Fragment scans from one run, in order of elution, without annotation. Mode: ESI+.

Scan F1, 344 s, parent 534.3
86.2:6 120.2:5 127.1:100 145.1:10 159.1:5 184.1:38 185.1:46 255.2:4 488.3:10 490.3:70 534.3:32

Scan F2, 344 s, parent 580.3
70.2:23 86.2:6 95.1:4 112.2:49 115.2:27 129.2:6 136.1:100 144.1:25 157.2:5 158.1:7 178.1:47 192.1:7 236.1:15 258.2:4 300.2:19 315.2:37 537.2:69 580.3:78

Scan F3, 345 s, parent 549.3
70.2:8 95.1:4 112.2:13 115.2:21 121.1:10 127.1:2 130.1:1 138.1:7 159.1:6 175.2:16 188.1:17 205.1:5 215.1:3 235.1:7 243.2:20 260.1:3 295.2:15 302.2:3 344.2:11 361.2:6 363.2:16 429.3:6 549.3:100

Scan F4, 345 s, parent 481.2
70.2:12 95.1:5 112.2:21 115.2:11 121.1:17 130.2:3 132.1:2 138.1:9 146.1:4 158.1:11 175.2:37 188.1:17 215.1:5 235.1:4 277.2:4 295.2:20 361.2:7 481.2:100

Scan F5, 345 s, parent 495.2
70.2:3 84.2:17 109.2:8 115.2:4 126.2:23 129.2:9 130.2:3 138.1:11 172.2:9 188.1:13 189.2:47 229.1:4 291.2:3 309.2:19 375.2:9 495.2:100

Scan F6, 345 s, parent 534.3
70.2:3 86.2:6 113.2:4 120.2:3 127.1:100 145.1:11 159.1:3 184.1:36 185.1:51 273.2:5 488.3:11 490.3:73 534.3:41

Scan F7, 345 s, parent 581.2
70.2:28 86.2:8 112.2:40 115.2:30 129.2:5 136.1:100 144.1:45 157.2:5 166.1:5 178.1:28 192.1:8 236.1:24 258.2:7 300.2:39 315.2:21 320.2:4 480.3:9 537.3:30 581.3:51

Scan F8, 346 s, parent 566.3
70.2:29 71.2:2 95.1:2 98.1:2 112.2:36 115.2:32 136.1:70 140.1:7 144.1:72 157.2:6 161.2:6 166.1:2 178.1:68 206.1:11 238.2:2 243.1:2 257.2:7 258.2:8 283.2:2 300.2:39 303.2:5 317.2:3 320.2:5 334.2:4 362.2:6 463.2:4 522.3:90 566.3:100

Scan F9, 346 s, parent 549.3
70.2:8 95.1:3 112.2:13 115.2:20 121.1:11 127.1:2 132.1:1 138.1:5 146.1:2 159.1:5 163.1:1 175.2:14 188.1:18 205.1:3 235.1:7 243.2:19 260.1:4 295.2:14 302.2:3 344.2:11 361.2:6 363.2:15 429.3:6 549.3:100

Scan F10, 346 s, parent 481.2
70.2:10 95.1:4 112.2:21 115.2:11 121.1:17 130.1:2 138.1:7 158.1:9 175.2:38 188.1:15 215.1:4 235.1:4 295.2:19 344.2:7 361.2:7 481.2:100

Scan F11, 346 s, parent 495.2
70.2:4 84.2:16 109.2:6 115.2:4 126.2:21 129.2:7 138.1:9 172.2:8 188.1:14 189.2:46 229.1:3 291.2:3 309.2:18 375.2:7 495.2:100

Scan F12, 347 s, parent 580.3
70.2:19 86.2:6 112.2:22 115.2:21 136.1:67 144.1:42 157.2:4 161.2:5 192.1:11 236.1:24 258.2:8 300.2:28 303.2:7 317.2:3 536.3:16 537.3:6 580.3:100

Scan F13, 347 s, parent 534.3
70.2:3 86.2:5 110.1:3 127.1:100 129.2:3 145.1:10 157.1:3 159.1:3 184.1:35 185.1:49 227.2:3 273.2:4 488.3:10 490.3:63 534.3:32

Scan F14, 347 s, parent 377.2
69.2:2 84.2:11 121.1:19 126.2:6 128.2:3 130.2:14 144.2:18 147.2:5 172.2:14 189.2:37 212.2:6 257.2:20 377.2:100

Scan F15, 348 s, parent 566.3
70.2:32 84.2:1 86.2:2 95.1:3 98.1:3 112.2:41 115.2:38 121.1:1 129.2:2 136.1:78 144.1:81 161.2:6 178.1:79 206.1:12 221.1:2 223.1:1 238.2:2 258.2:9 283.2:3 300.2:42 303.2:6 320.2:5 327.2:2 362.2:5 463.2:3 522.3:87 566.3:100

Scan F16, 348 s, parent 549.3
70.2:7 95.1:3 112.2:11 115.2:20 121.1:9 128.2:1 130.1:1 138.1:6 140.1:1 159.1:5 163.1:1 175.2:15 188.1:15 190.1:1 198.2:1 205.1:4 235.1:6 243.2:18 260.1:3 295.2:12 302.2:3 344.2:11 361.2:5 363.2:14 429.3:6 549.3:100

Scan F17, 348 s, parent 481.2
70.2:11 95.1:3 112.2:18 115.2:10 121.1:17 130.2:3 138.1:7 158.1:7 175.2:35 188.1:14 215.1:3 235.1:4 277.2:5 295.2:16 344.2:6 361.2:7 481.2:100

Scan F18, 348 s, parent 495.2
70.2:4 84.2:17 109.2:7 115.2:3 126.2:20 129.2:7 138.1:9 172.2:7 189.2:47 229.1:4 291.2:4 309.2:19 341.2:3 375.2:10 495.2:100

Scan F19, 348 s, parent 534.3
70.2:3 86.2:3 113.2:3 120.2:2 127.1:100 129.2:3 143.1:4 145.1:12 159.1:2 184.1:39 185.1:50 199.2:3 488.3:10 490.3:70 534.3:40

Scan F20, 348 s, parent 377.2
84.2:9 121.1:21 130.2:15 144.2:23 147.2:5 172.2:14 189.2:44 212.2:5 257.2:21 377.2:100

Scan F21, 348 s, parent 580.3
70.2:27 86.2:12 112.2:33 136.1:92 144.1:56 161.2:5 192.1:51 300.2:34 303.2:8 536.3:82 537.3:23 580.3:100

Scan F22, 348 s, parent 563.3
70.2:28 84.2:20 112.2:29 120.2:12 126.2:13 129.2:30 136.1:47 144.1:41 159.1:9 172.2:5 178.1:41 189.2:18 206.1:7 243.2:4 257.2:24 300.2:22 363.2:7 377.2:18 522.3:54 563.3:100

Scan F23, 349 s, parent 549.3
70.2:9 72.2:1 95.1:4 112.2:16 115.2:26 121.1:13 128.2:2 130.1:2 138.1:7 159.1:7 175.2:19 188.1:19 190.1:1 205.1:5 215.1:3 232.1:3 235.1:9 243.2:25 260.1:4 277.2:3 295.2:17 302.2:4 344.2:13 361.2:7 363.2:18 429.3:7 549.3:100

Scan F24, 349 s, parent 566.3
70.2:27 86.2:5 112.2:34 115.2:30 121.1:2 129.2:4 136.1:62 144.1:65 161.2:4 178.1:64 206.1:10 258.2:9 300.2:34 303.2:5 320.2:5 362.2:5 463.2:3 522.3:78 566.3:100

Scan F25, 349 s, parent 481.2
70.2:11 86.2:2 95.1:5 112.2:22 115.2:12 121.1:20 130.2:3 138.1:9 140.1:2 158.1:8 175.2:37 188.1:15 215.1:3 235.1:4 277.2:5 295.2:19 302.2:2 344.2:7 361.2:7 481.2:100

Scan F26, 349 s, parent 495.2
84.2:15 109.2:6 115.2:5 126.2:21 129.2:6 130.2:2 138.1:11 159.1:7 188.1:14 189.2:49 229.1:3 246.2:2 291.2:4 309.2:19 341.2:2 375.2:10 495.2:100

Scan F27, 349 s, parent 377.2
84.2:10 121.1:19 126.2:6 128.2:3 130.2:14 144.2:18 189.2:35 212.2:5 257.2:19 377.2:100

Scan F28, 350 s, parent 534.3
70.2:2 86.2:3 113.2:3 127.1:100 129.2:2 143.1:3 145.1:9 145.2:2 159.1:3 184.1:35 185.1:50 199.2:3 227.2:4 273.2:4 488.3:10 490.3:71 534.3:38

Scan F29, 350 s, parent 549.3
70.2:8 95.1:4 112.2:14 115.2:23 116.2:2 121.1:12 128.2:2 130.1:1 138.1:7 140.1:2 159.1:6 175.2:19 188.1:20 198.2:1 205.1:6 215.1:3 232.1:3 235.1:9 243.2:23 260.1:4 278.1:3 295.2:15 302.2:3 344.2:11 361.2:6 363.2:16 429.3:6 549.3:100

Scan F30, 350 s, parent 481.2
70.2:10 95.1:4 112.2:19 115.2:10 121.1:17 130.1:3 138.1:9 140.1:2 158.1:7 166.1:1 175.2:32 188.1:13 215.1:3 217.1:1 235.1:4 277.2:5 295.2:17 344.2:6 361.2:7 481.2:100

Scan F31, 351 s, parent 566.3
70.2:29 86.2:8 98.1:3 112.2:35 115.2:34 129.2:5 136.1:63 144.1:62 161.2:4 178.1:59 206.1:11 243.2:6 258.2:7 300.2:33 303.2:5 320.2:4 362.2:4 522.3:77 566.3:100

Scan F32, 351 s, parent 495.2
84.2:16 97.2:2 109.2:8 115.2:4 126.2:23 129.2:6 130.2:2 133.2:1 138.1:13 144.2:9 172.2:6 188.1:13 189.2:48 229.1:4 291.2:4 309.2:18 375.2:9 450.3:4 495.2:100

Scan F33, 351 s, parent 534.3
70.2:3 86.2:5 113.2:4 127.1:100 129.2:3 145.1:10 159.1:3 171.1:2 184.1:38 185.1:54 199.2:4 255.2:5 488.3:10 490.3:73 534.3:39

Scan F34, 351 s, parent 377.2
84.2:10 121.1:19 126.2:5 128.2:3 130.2:15 144.2:17 172.2:13 189.2:36 212.2:6 257.2:20 377.2:100

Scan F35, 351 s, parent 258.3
67.2:3 81.2:9 95.2:12 109.2:4 126.1:4 182.2:6 222.3:3 238.2:15 242.2:7 256.3:100 258.3:43

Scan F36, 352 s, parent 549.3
70.2:8 95.1:3 112.2:13 115.2:23 121.1:11 128.2:2 130.2:1 138.1:8 140.1:1 159.1:6 175.2:17 188.1:19 198.2:1 205.1:5 215.1:4 217.1:3 232.1:3 235.1:8 243.2:21 256.2:1 260.1:4 295.2:15 302.2:3 344.2:11 361.2:6 363.2:17 429.3:7 549.3:100

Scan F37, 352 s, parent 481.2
70.2:11 95.1:4 112.2:20 115.2:10 121.1:17 130.2:2 138.1:8 146.1:3 158.1:8 175.2:35 188.1:13 215.1:4 235.1:4 277.2:5 295.2:18 302.2:2 344.2:6 361.2:6 481.2:100

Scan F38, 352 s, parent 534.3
70.2:3 86.2:3 100.1:3 113.2:4 127.1:100 129.2:3 143.1:3 145.1:11 159.1:4 171.1:2 184.1:40 185.1:51 187.2:2 199.2:5 227.2:3 273.2:4 488.3:11 490.3:77 532.3:4 534.3:42

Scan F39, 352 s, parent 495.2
84.2:16 109.2:6 115.2:4 121.1:12 126.2:22 129.2:8 133.2:2 138.1:13 147.2:3 172.2:8 188.1:10 189.2:51 229.1:3 291.2:3 309.2:18 341.2:2 375.2:8 450.3:8 495.2:100

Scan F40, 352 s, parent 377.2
69.2:2 84.2:11 121.1:18 126.2:6 128.2:3 130.2:14 144.2:16 172.2:14 189.2:34 212.2:5 257.2:19 377.2:100

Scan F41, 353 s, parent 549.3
70.2:8 95.1:4 112.2:14 115.2:23 121.1:12 128.2:2 130.1:1 138.1:7 140.1:1 159.1:6 175.2:19 188.1:18 198.2:1 205.1:5 215.1:3 217.1:2 232.1:3 235.1:8 243.2:22 260.1:3 277.2:2 295.2:15 302.2:4 344.2:13 361.2:6 363.2:15 429.3:8 549.3:100

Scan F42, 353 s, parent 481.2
70.2:9 72.2:2 95.1:4 112.2:19 115.2:10 121.1:15 130.2:2 138.1:7 158.1:8 175.2:36 188.1:13 215.1:3 235.1:4 277.2:4 295.2:15 302.2:2 344.2:6 361.2:6 377.2:3 436.3:4 481.2:100

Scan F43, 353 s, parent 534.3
70.2:2 84.2:1 86.2:2 93.2:1 100.1:3 113.2:3 127.1:100 131.2:2 143.1:4 145.1:10 159.1:3 171.1:2 173.1:2 175.1:1 184.1:38 185.1:55 186.1:10 187.2:3 199.2:3 255.2:4 273.2:4 431.2:2 488.3:7 490.3:93 532.3:2 534.3:47

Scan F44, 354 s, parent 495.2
70.2:4 84.2:17 109.2:7 115.2:3 126.2:24 129.2:6 130.2:3 138.1:10 144.2:6 154.2:2 172.2:7 177.2:2 188.1:13 189.2:53 205.1:3 229.1:3 291.2:3 309.2:20 341.2:2 375.2:10 495.2:100

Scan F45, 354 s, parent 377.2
84.2:11 121.1:21 126.2:7 130.2:15 144.2:19 147.2:4 172.2:15 189.2:35 212.2:5 257.2:18 377.2:100

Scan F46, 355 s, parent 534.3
100.1:3 113.2:3 127.1:100 128.1:7 129.1:3 129.1:2 131.2:2 143.1:4 145.1:12 145.2:2 157.1:2 159.1:3 171.1:2 173.1:2 184.1:40 185.1:53 186.2:10 187.2:3 199.1:2 199.2:3 227.2:3 255.2:4 273.2:4 399.2:2 431.2:3 488.3:4 490.3:86 534.3:44

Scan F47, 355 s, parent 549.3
70.2:6 95.1:4 112.2:11 115.2:20 121.1:9 128.2:1 130.1:1 138.1:6 140.1:1 159.1:5 175.2:15 188.1:15 190.1:1 205.1:4 215.1:2 232.1:2 235.1:6 243.2:18 260.1:3 295.2:13 302.2:3 344.2:10 361.2:6 363.2:13 429.3:6 549.3:100

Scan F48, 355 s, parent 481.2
70.2:9 72.2:1 95.1:4 112.2:18 115.2:10 121.1:16 127.1:1 130.2:2 132.1:1 138.1:7 140.1:2 158.1:8 175.2:33 188.1:14 215.1:3 235.1:3 277.2:4 295.2:17 344.2:6 361.2:6 377.2:3 436.3:4 481.2:100

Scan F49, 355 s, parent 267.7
79.1:10 91.1:18 93.2:10 99.1:14 105.1:10 117.1:12 119.2:7 121.2:10 125.1:13 127.1:100 129.1:11 131.2:11 133.1:9 134.1:7 135.1:9 143.1:7 145.2:9 147.1:7 149.1:6 152.1:7 157.1:7 170.1:31 171.1:9 185.1:95 186.2:62 213.1:7 230.1:59 256.2:13

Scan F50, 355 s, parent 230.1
69.2:4 94.1:3 100.1:9 127.1:100 143.1:5 186.2:70 230.1:39

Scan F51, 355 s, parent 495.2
84.2:17 86.2:2 109.2:7 115.2:3 126.2:22 127.2:2 129.2:6 130.2:3 138.1:10 154.2:3 172.2:8 189.2:47 229.1:4 291.2:4 309.2:18 495.2:100

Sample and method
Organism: Streptomyces sp.
Preparation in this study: Culture filtrate by C18 SPE (20-100% acetonitrile steps) plus methanol extract of cell pellet, combined, dried; UHPLC-MS/MS positive mode on Bruker ImpactII Qq-TOF.
Run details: method: positive mode LC-MS/MS; material: culture supernatant and cell pellet extract; time: 6 days; medium: R5A; strain: SCSIO 001680 (strain 63)
Project: Streptomyces sp. SCSIO 001680 associated with nudibranch
MassIVE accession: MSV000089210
